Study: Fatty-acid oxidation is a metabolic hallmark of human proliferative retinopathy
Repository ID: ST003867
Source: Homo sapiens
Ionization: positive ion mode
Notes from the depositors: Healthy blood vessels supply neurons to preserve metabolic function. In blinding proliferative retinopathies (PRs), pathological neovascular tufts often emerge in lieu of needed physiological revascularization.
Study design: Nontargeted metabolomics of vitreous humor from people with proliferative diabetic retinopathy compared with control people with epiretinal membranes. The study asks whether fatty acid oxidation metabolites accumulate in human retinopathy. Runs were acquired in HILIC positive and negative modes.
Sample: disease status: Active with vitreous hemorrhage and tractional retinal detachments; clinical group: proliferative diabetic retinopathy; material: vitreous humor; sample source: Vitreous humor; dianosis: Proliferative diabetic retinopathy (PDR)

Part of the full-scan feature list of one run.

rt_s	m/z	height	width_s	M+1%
252	191.045	8.8e5	9	-
252	446.054	1.7e5	56	-
252	177.043	1.4e5	55	-
252	342.044	1.1e5	34	-
252	170.970	1.0e5	24	-
252	448.051	1.0e5	53	-
253	167.045	2.4e5	13	-
253	259.092	2.2e5	12	-
253	151.050	1.1e5	12	-
253	158.081	5.3e5	10	7
253	415.211	3.9e5	2	-
253	570.457	2.0e5	37	-
253	169.122	1.5e5	17	-
253	270.217	1.5e5	13	-
253	123.080	1.4e5	7	-
253	223.071	1.2e5	13	-
253	210.053	1.0e5	13	-
254	227.066	5.6e5	13	-
254	600.468	1.3e5	11	44
254	169.049	1.1e5	7	-
254	414.300	1.8e5	9	39
254	141.127	1.2e5	16	-
255	169.031	4.3e5	3	-
255	169.038	3.3e5	11	18
255	169.040	2.8e5	10	21
255	204.087	2.5e5	14	-
255	214.084	1.4e5	14	-
255	246.074	1.3e5	13	-
255	655.316	1.2e5	5	-
255	214.094	1.1e5	4	-
255	280.120	4.1e5	9	-
255	227.212	2.2e5	12	-
255	401.964	1.2e5	19	-
255	279.123	1.2e5	7	-
255	245.071	1.1e5	6	-
255	298.097	1.0e5	7	-
256	286.076	5.6e5	11	10
256	285.079	1.6e5	9	-
256	297.064	1.3e5	10	-
257	118.065	1.4e6	24	-
257	114.091	7.4e5	7	-
257	373.233	3.4e5	9	22
257	214.095	1.5e5	19	-
258	112.050	4.3e5	10	-
258	286.103	3.1e5	10	-
258	314.090	2.0e5	10	-
258	354.156	2.0e5	9	-
258	460.148	1.2e5	8	-
258	210.062	1.5e6	11	-
258	191.017	4.8e5	11	-
258	331.088	1.3e5	8	-
258	224.988	1.3e5	8	-
258	375.041	1.3e5	11	-
258	215.175	1.2e5	5	-
259	614.484	1.6e5	18	-
259	154.061	1.6e6	10	6
259	195.113	7.2e5	6	11
259	138.055	4.6e5	9	-
259	279.053	2.6e5	9	-
259	207.032	1.5e5	10	-
259	169.285	1.4e5	12	-
259	126.091	1.1e5	6	-
260	144.102	3.0e5	8	-
260	214.084	2.0e5	10	-
260	189.021	1.2e5	9	-
260	152.009	1.2e5	12	-
260	126.030	1.3e5	9	-
260	211.065	1.2e5	11	-
260	338.057	1.1e5	9	-
261	170.032	9.2e5	12	7
261	392.067	4.8e5	10	8
261	212.999	3.1e5	11	-
261	419.975	2.1e5	31	-
261	167.020	1.7e5	11	-
262	217.107	6.0e5	7	-
262	169.039	5.4e5	11	-
262	185.030	4.1e5	11	-
262	129.054	2.1e5	11	-
262	147.011	1.9e5	11	-
262	260.079	1.8e5	7	-
262	120.995	1.8e5	10	-
262	534.182	1.7e5	14	-
262	263.103	1.6e5	8	-
262	403.010	1.5e5	7	-
262	225.042	1.3e5	10	-
262	408.062	1.1e5	8	-
262	686.541	1.0e5	7	57
262	370.151	9.9e4	9	-
263	118.065	1.6e6	15	-
263	195.123	9.4e5	10	-
263	130.061	2.3e5	7	-
263	214.095	1.9e5	10	-
263	154.063	2.3e5	5	-
263	205.016	2.1e5	8	-
263	144.077	1.1e5	7	-
263	386.111	1.1e5	10	-
264	127.039	9.3e5	6	-
264	104.070	3.0e5	5	-
264	173.067	2.4e5	8	-
264	672.525	1.8e5	9	45
265	114.066	1.9e5	3	-
265	214.094	1.9e5	10	-
265	258.064	1.0e5	7	-
266	101.072	1.1e5	3	-
266	658.510	1.2e5	15	39
267	214.084	1.8e5	17	-
269	88.039	8.2e5	7	3
269	116.034	3.0e5	7	-
269	220.081	1.6e5	9	-
269	185.092	1.6e5	9	-
269	74.024	1.1e5	7	-
270	172.060	3.9e5	10	-
270	248.059	2.7e5	10	-
270	121.072	1.4e5	4	-
270	274.122	1.3e5	6	-
270	190.071	8.1e5	12	-
270	550.628	8.0e5	5	37
270	159.048	1.8e5	6	-
270	230.048	1.2e5	9	-
271	522.597	2.0e5	7	39
272	199.082	1.2e6	6	7
272	127.039	1.2e6	8	-
272	148.060	2.4e5	12	-
272	245.173	1.5e5	6	-
272	341.997	1.5e5	5	-
272	296.115	1.1e5	11	-
273	171.088	6.8e5	11	-
273	273.168	4.6e5	6	12
273	271.165	2.2e5	7	14
273	242.126	1.4e5	6	-
273	588.477	9.9e4	4	39
274	415.211	6.6e5	2	-
274	142.061	2.9e5	6	-
274	214.084	1.9e5	8	-
274	419.975	1.0e5	8	-
275	134.045	1.3e6	3	-
275	655.315	1.3e5	3	-
275	115.039	1.1e5	17	-
275	154.123	1.4e5	12	-
276	139.050	1.4e6	6	7
276	326.378	3.6e5	9	21
276	360.362	3.2e5	10	-
276	185.067	2.1e5	8	-
276	91.054	2.1e5	3	-
276	376.267	3.8e5	8	20
276	254.190	2.0e5	3	-
276	225.168	1.4e5	10	-
277	168.065	1.8e5	24	-
277	175.006	1.6e5	8	-
277	167.056	1.4e5	7	-
277	157.072	1.3e5	8	-
277	265.110	1.2e5	5	-
277	157.170	1.2e5	10	-
277	129.055	1.1e5	12	-
277	77.038	9.9e4	6	-
277	332.331	1.6e6	9	20
277	304.300	8.5e5	9	23
277	109.028	6.0e5	8	7
277	298.347	4.8e5	9	24
277	368.425	4.1e5	11	34
277	99.044	3.5e5	22	-
277	131.053	3.4e5	9	14
277	402.106	3.4e5	6	-
277	716.551	1.7e5	5	38
277	151.168	1.6e5	10	-
277	157.049	1.5e5	10	-
277	82.945	1.4e5	17	-
277	156.984	1.4e5	19	-
277	122.096	1.2e5	10	-
277	76.039	1.1e5	6	-
278	262.180	1.0e6	12	16
278	147.076	9.2e5	8	5
278	80.948	4.7e5	16	-
278	270.315	2.3e5	9	25
278	282.993	2.3e5	8	-
278	186.076	2.2e5	7	-
278	214.253	2.1e5	9	-
278	81.033	2.1e5	6	-
278	264.983	1.3e5	7	-
278	186.222	8.5e5	8	15
278	99.080	5.9e5	27	8
278	230.248	5.5e5	8	15
278	320.204	3.0e5	10	23
278	91.054	2.7e5	2	-
278	242.284	2.2e5	6	-
278	214.084	2.1e5	12	-
278	258.279	2.0e5	7	-
278	372.114	1.7e5	4	-
278	288.290	1.6e5	8	-
278	312.362	1.4e5	8	-
278	171.076	1.3e5	9	-
278	256.263	1.1e5	12	-
278	175.060	1.1e5	8	-
278	132.077	1.1e5	2	-
278	182.190	1.1e5	9	-
279	251.047	8.9e5	3	12
279	84.044	5.3e5	8	-
279	271.146	2.1e5	4	-
279	336.041	1.8e5	7	-
279	128.042	1.1e5	13	-
279	284.331	1.1e5	9	-
279	145.049	1.6e6	11	-
279	180.086	1.6e6	8	-
279	97.028	1.3e6	9	5
279	162.076	9.2e5	6	6
279	163.060	8.0e5	6	-
279	204.087	4.6e5	6	-
279	226.038	4.5e5	3	-
279	208.027	2.9e5	3	-
279	246.908	2.8e5	2	-
279	214.038	2.4e5	2	-
279	120.995	2.4e5	7	-
279	229.881	2.2e5	2	-
279	227.884	1.6e5	2	-
279	72.081	1.6e5	42	-
279	248.905	1.5e5	2	-
279	287.141	1.4e5	3	-
279	214.027	1.3e5	3	-
279	187.006	1.2e5	8	-
279	277.037	1.1e5	6	-
279	265.128	1.0e5	6	-
279	301.074	1.0e5	2	-
280	276.074	1.2e6	4	6
280	223.988	9.6e5	66	6
280	205.016	8.5e5	6	-
280	223.027	7.2e5	5	7
280	258.064	4.9e5	5	-
280	302.071	3.3e5	10	-
280	408.062	2.9e5	7	-
280	354.052	2.9e5	4	-
280	311.968	2.4e5	3	-
280	163.006	2.2e5	4	-
280	244.911	2.0e5	2	-
280	318.118	1.9e5	3	-
280	386.146	1.8e5	4	-
280	231.878	1.7e5	2	-
280	240.053	1.6e5	4	-
280	210.097	1.6e5	12	-
280	330.085	1.5e5	3	-
280	169.049	1.5e5	23	-
280	187.060	1.4e5	5	-
280	190.014	1.2e5	3	-
280	377.145	9.9e4	8	-
280	129.066	1.1e6	7	-
280	182.067	6.3e5	6	7
280	136.076	4.2e5	8	16
280	200.972	1.8e5	66	-
280	219.113	1.8e5	8	-
280	224.988	1.0e5	46	-
281	247.108	1.1e6	8	13
281	114.091	7.9e5	30	-
281	116.071	3.6e5	6	-
281	266.115	2.6e5	7	-
281	356.941	2.0e5	2	-
281	354.944	1.6e5	3	-
281	137.046	1.3e5	5	-
281	310.176	7.6e5	3	16
281	214.095	2.8e5	62	-
281	306.991	1.4e5	10	-
282	304.129	8.6e5	5	17
282	233.063	3.5e5	4	-
282	215.089	2.3e5	69	-
282	77.039	1.5e5	14	-
282	216.093	1.3e5	48	-
282	287.100	5.9e5	4	13
282	159.030	4.9e5	19	-
282	216.096	1.9e5	63	-
283	362.254	1.1e5	6	-
284	331.105	1.2e5	7	-
285	164.070	1.7e5	6	-
285	214.084	2.8e5	12	-
285	182.081	2.6e5	6	-
285	87.044	1.3e5	39	-
286	195.102	2.6e5	44	-
286	162.076	5.7e5	10	-
286	243.134	1.9e5	12	-
286	172.133	1.0e5	42	-
287	100.076	8.4e5	36	-
287	144.982	1.6e6	12	-
287	214.155	2.9e5	15	15
287	98.984	1.4e5	4	-
287	221.064	1.2e5	6	-
287	142.996	1.0e5	50	-
288	223.081	1.5e5	18	-
288	203.047	1.1e5	8	-
289	151.061	1.4e6	3	-
289	85.028	1.3e6	6	5
289	137.046	9.8e5	2	-
289	97.028	6.4e5	6	-
289	221.063	1.7e5	8	-
289	114.066	1.6e5	8	-
289	145.049	1.1e6	10	6
289	127.039	7.8e5	10	-
289	233.956	4.7e5	6	-
289	212.074	4.0e5	130	-
289	109.028	3.1e5	9	-
289	217.089	1.7e5	73	-
289	203.056	1.3e5	8	-
289	760.578	1.1e5	5	39
289	255.938	1.1e5	7	-
289	294.003	1.1e5	12	-
290	165.983	3.1e5	11	-
290	170.027	2.2e5	43	-
290	119.068	2.1e5	76	-
290	101.060	1.4e5	47	-
290	167.070	1.0e5	18	-
290	97.028	7.1e5	4	-
290	178.991	1.2e5	10	-
290	437.193	1.1e5	13	-
290	219.026	1.0e5	10	-
291	140.107	1.5e6	30	-
291	627.534	4.7e5	3	40
291	391.102	3.9e5	12	16
291	167.091	3.2e5	7	-
291	371.101	2.4e5	59	-
291	283.104	2.0e5	6	-
291	281.030	1.6e5	10	-
291	181.090	1.2e5	9	-
291	432.033	1.2e5	11	-
291	390.105	1.2e5	8	-
291	151.061	1.6e6	5	7
291	244.079	7.7e5	8	10
291	383.116	4.5e5	7	14
291	410.051	4.1e5	9	14
291	229.988	3.2e5	13	-
291	228.069	2.4e5	247	-
291	200.044	1.4e5	6	-
291	125.964	1.3e5	12	-
291	317.020	1.2e5	14	-
291	215.087	1.1e5	46	-
291	81.070	1.0e5	61	-
292	275.993	5.1e5	14	10
292	290.009	2.2e5	9	-
292	390.139	1.5e5	10	-
292	365.105	4.0e5	14	18
292	139.112	1.2e5	64	-
293	324.080	1.8e5	7	-
293	142.086	1.6e5	6	-
293	161.096	1.2e5	88	-
293	173.081	1.1e5	68	-
293	303.095	1.0e5	7	-
293	138.043	4.7e5	5	-
293	182.985	3.4e5	3	-
293	110.020	2.5e5	10	-
293	257.113	1.7e5	6	-
294	239.149	9.4e5	10	11
294	281.113	2.9e5	7	-
294	77.038	1.2e5	4	-
294	160.097	7.5e5	6	-
294	79.021	4.0e5	8	-
294	214.085	2.4e5	12	-
294	269.088	1.3e5	7	-
294	429.173	1.2e5	7	-
294	215.016	1.0e5	7	-
295	221.064	1.9e5	8	-
295	175.002	1.2e5	5	-
295	122.024	1.2e5	6	-
296	291.070	9.2e5	6	12
296	110.035	1.3e5	7	-
296	259.104	7.5e5	6	9
296	277.089	5.2e5	6	10
296	182.962	2.3e5	69	-
296	127.061	2.3e5	6	-
296	182.104	1.6e5	3	-
296	307.026	1.3e5	6	-
297	172.956	8.7e5	2	-
297	123.092	7.1e5	37	-
297	113.964	3.6e5	2	-
297	131.930	2.7e5	2	-
297	154.990	2.6e5	2	-
297	174.953	2.2e5	2	-
297	89.507	1.4e5	3	-
297	215.102	1.2e5	15	-
297	120.065	1.2e5	9	-
297	213.983	1.0e5	4	-
297	110.020	1.3e6	2	-
297	98.512	6.7e5	2	-
297	159.969	1.3e5	2	-
298	293.074	7.3e5	4	-
298	159.030	4.4e5	6	-
298	233.063	3.6e5	6	9
298	281.086	3.5e5	4	-
298	214.084	2.2e5	15	-
299	74.096	1.1e6	9	-
299	160.023	3.3e5	92	-
300	185.092	1.6e6	6	8
300	449.149	2.8e5	3	25
300	466.175	1.2e5	4	22
300	247.079	1.6e5	6	-
300	175.058	1.4e5	5	-
301	149.023	6.1e5	10	-
301	128.107	3.1e5	7	-
301	110.522	1.6e5	2	-
301	77.039	1.3e5	4	-
302	217.107	6.8e5	49	-
302	213.123	4.9e5	6	13
302	173.081	1.0e5	5	-
303	192.105	2.2e5	7	20
303	301.139	1.0e5	6	-
303	150.055	1.1e5	13	-
